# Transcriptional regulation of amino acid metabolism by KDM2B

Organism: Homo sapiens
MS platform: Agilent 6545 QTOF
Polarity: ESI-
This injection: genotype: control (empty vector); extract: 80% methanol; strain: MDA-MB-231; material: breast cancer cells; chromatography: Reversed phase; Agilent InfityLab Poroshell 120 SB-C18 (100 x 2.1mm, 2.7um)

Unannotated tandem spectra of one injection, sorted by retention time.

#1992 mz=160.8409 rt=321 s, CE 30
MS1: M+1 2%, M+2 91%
Large: 101.004 / 160.840
Medium: 99.043 / 100.007 / 132.980
Small: 57.033 / 58.993 / 72.992 / 87.007 / 116.927

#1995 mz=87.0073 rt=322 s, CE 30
Large: 70.763 / 71.159 / 79.074 / 79.336 / 87.007

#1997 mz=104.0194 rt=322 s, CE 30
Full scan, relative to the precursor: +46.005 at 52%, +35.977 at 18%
Large: 62.430 / 72.119

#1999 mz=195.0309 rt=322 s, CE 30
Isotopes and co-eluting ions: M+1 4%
Large: 160.840
Medium: 61.009 / 89.004 / 116.999 / 130.991 / 190.999 / 193.016 / 195.030
Small: 158.845

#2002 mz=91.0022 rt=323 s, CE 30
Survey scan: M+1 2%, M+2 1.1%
Large: 54.020 / 57.954 / 72.538

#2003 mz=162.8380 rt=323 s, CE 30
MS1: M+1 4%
Large: 162.838
Medium: 103.020 / 118.990 / 133.029 / 142.991 / 147.044
Small: 101.004 / 120.044 / 131.012 / 161.026

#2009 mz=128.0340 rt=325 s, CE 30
Large: 70.097 / 81.285 / 128.034

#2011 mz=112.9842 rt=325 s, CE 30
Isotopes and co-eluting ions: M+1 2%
Large: 68.994
Medium: 112.984

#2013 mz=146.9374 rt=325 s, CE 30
Large: 52.402 / 102.947 / 137.410

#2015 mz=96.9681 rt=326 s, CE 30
Large: 78.957
Medium: 79.956

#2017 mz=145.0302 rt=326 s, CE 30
Large: 87.024 / 145.030
Medium: 101.004 / 141.983

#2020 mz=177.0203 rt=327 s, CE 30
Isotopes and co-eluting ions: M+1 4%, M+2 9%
Large: 78.957 / 101.004
Medium: 92.995 / 100.008 / 113.001 / 131.014 / 141.867 / 146.026 / 158.924 / 175.004

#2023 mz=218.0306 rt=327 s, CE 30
Large: 218.031
Medium: 87.005 / 112.984
Small: 68.994 / 83.049 / 86.008 / 130.015 / 145.050 / 174.024 / 187.871

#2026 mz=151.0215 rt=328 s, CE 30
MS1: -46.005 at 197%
Large: 105.016
Medium: 89.003 / 91.862 / 92.927 / 104.020 / 107.049 / 124.062 / 130.991

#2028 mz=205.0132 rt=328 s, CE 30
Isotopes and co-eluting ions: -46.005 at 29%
Large: 131.012 / 158.011 / 159.008
Medium: 125.872 / 130.017 / 157.862 / 161.849 / 175.019
Small: 161.022 / 176.970

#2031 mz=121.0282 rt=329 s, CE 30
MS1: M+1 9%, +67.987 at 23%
Large: 121.028
Small: 53.352 / 59.756 / 60.646 / 81.040

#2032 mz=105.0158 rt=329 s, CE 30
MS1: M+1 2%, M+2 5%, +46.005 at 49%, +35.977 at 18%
Large: 70.134 / 105.018
Medium: 50.304 / 57.554

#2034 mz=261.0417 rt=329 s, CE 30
Large: 130.017 / 131.012
Medium: 129.020 / 217.033 / 218.031 / 243.030 / 244.029 / 261.042
Small: 101.004 / 219.027

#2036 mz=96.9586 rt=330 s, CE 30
Large: 78.957 / 96.958
Medium: 79.956

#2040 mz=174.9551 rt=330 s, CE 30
Large: 146.961
Medium: 100.008 / 101.004 / 118.965 / 146.026
Small: 98.060 / 131.015 / 145.030 / 160.976

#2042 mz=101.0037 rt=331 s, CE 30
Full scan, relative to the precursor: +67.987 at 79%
Large: 101.004
Medium: 54.102 / 63.658 / 67.435 / 72.207

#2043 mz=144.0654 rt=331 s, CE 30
Large: 87.024 / 101.004 / 101.949 / 139.883

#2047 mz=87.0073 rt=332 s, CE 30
Large: 55.811 / 71.676 / 76.110 / 87.007

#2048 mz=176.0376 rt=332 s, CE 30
Large: 78.957 / 98.060 / 100.008 / 101.004 / 146.026
Medium: 113.001 / 131.014 / 146.959 / 158.924 / 176.036

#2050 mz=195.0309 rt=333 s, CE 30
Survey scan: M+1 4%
Large: 160.840
Medium: 89.003 / 116.998 / 130.991 / 190.999 / 193.014
Small: 61.009 / 92.928 / 195.030

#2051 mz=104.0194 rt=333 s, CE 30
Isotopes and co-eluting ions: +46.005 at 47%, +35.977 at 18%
Large: 59.703 / 62.203 / 72.020 / 89.292

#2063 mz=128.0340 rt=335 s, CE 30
Large: 62.638 / 72.298 / 78.915 / 109.267 / 128.034

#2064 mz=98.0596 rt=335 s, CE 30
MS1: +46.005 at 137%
Large: 78.957
Medium: 59.993

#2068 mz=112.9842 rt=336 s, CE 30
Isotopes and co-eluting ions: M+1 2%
Large: 68.994
Medium: 112.984

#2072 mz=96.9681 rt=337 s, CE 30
Large: 78.957
Medium: 79.956

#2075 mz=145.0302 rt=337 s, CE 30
Large: 87.024 / 145.030
Medium: 95.258 / 101.004

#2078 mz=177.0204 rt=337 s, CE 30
Large: 78.957 / 98.060 / 101.004
Medium: 92.995 / 100.008 / 131.015 / 141.867 / 146.026 / 158.925 / 175.004

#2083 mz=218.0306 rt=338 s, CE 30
Large: 218.031
Medium: 112.984
Small: 68.994 / 86.008 / 87.005 / 101.004 / 130.017 / 131.012 / 159.858 / 173.027

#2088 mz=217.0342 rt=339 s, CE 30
Large: 217.033
Medium: 86.008 / 87.005
Small: 83.024 / 112.984 / 127.868 / 130.015 / 172.027 / 200.019

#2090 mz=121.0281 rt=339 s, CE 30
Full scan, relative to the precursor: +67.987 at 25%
Large: 121.028
Small: 54.021 / 64.976 / 118.043

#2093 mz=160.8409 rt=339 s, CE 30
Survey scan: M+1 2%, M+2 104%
Large: 101.004 / 160.840
Medium: 72.992 / 99.043 / 100.008 / 116.927 / 132.980
Small: 57.033 / 58.993 / 71.908

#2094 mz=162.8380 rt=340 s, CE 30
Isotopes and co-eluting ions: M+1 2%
Large: 162.838
Medium: 101.004 / 118.991 / 142.993
Small: 72.969 / 87.024 / 92.995 / 103.020 / 120.044 / 133.029

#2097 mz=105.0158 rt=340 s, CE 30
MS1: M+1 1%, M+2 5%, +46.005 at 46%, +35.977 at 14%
Large: 59.956 / 72.992 / 80.937 / 105.018

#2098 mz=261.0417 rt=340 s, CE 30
Large: 129.020 / 130.017 / 131.012 / 218.031
Medium: 128.034 / 217.033 / 243.030 / 244.025 / 261.039
Small: 219.027

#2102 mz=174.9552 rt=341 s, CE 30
Large: 146.959
Medium: 100.008 / 101.004 / 118.965
Small: 131.014 / 146.026

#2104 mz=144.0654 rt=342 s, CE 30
Large: 51.380 / 62.767 / 72.207 / 77.893 / 85.229 / 87.024 / 138.225

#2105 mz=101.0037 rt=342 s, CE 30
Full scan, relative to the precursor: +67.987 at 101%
Large: 101.003
Medium: 58.552

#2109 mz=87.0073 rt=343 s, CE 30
Large: 87.007
Medium: 56.055

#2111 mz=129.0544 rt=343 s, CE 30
Large: 53.396 / 55.233 / 57.890 / 72.967

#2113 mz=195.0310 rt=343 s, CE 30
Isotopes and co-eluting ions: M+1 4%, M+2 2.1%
Large: 130.991 / 160.840
Medium: 61.009 / 89.003 / 92.928 / 116.999 / 190.999 / 193.016 / 195.030

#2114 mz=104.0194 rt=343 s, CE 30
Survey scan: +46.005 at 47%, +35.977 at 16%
Large: 72.992 / 74.069

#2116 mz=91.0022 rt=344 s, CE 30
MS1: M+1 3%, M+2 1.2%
Large: 53.105 / 72.538

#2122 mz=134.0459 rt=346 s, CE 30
Large: 134.046
Medium: 50.214 / 55.287 / 64.040 / 69.719 / 71.459 / 101.575 / 107.035

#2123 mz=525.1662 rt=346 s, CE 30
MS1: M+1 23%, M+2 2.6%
Large: 128.034 / 143.044 / 160.006 / 179.045 / 210.086 / 254.077 / 272.087 / 306.077
Medium: 74.023 / 146.044

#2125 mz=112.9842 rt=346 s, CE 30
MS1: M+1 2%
Large: 68.994

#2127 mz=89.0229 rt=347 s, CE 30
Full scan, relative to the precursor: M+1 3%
Large: 89.023
Small: 60.992 / 66.994 / 71.012 / 87.007

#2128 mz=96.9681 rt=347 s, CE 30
Large: 78.957
Small: 79.956

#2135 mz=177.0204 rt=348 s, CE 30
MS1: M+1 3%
Large: 78.957 / 101.004
Medium: 92.995 / 100.008 / 113.001 / 131.014 / 141.867 / 146.026 / 158.925 / 175.004

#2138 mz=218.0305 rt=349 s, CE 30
Large: 218.031
Medium: 112.984
Small: 68.994 / 86.008 / 87.005 / 135.004 / 159.860 / 173.025 / 200.019 / 201.016

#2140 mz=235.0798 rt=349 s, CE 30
Large: 103.000 / 129.055
Medium: 58.993 / 87.924 / 102.004 / 103.919 / 130.057 / 191.014
Small: 151.000 / 159.008

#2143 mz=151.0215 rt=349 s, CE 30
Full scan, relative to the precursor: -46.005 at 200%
Large: 105.016
Medium: 92.928 / 104.020 / 108.845 / 130.992 / 145.028

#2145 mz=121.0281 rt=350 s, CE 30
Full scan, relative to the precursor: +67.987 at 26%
Large: 121.028
Medium: 71.708
Small: 52.760 / 60.966 / 68.875 / 72.951

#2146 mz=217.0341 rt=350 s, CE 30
Large: 217.033
Medium: 86.008 / 87.005
Small: 68.937 / 76.102 / 88.038 / 112.985 / 130.017 / 140.184 / 141.826

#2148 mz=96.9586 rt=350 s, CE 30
Large: 78.957 / 96.958
Small: 79.956

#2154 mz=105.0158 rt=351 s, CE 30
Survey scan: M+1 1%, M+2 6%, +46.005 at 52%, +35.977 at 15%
Large: 71.907 / 74.957 / 89.479 / 105.018
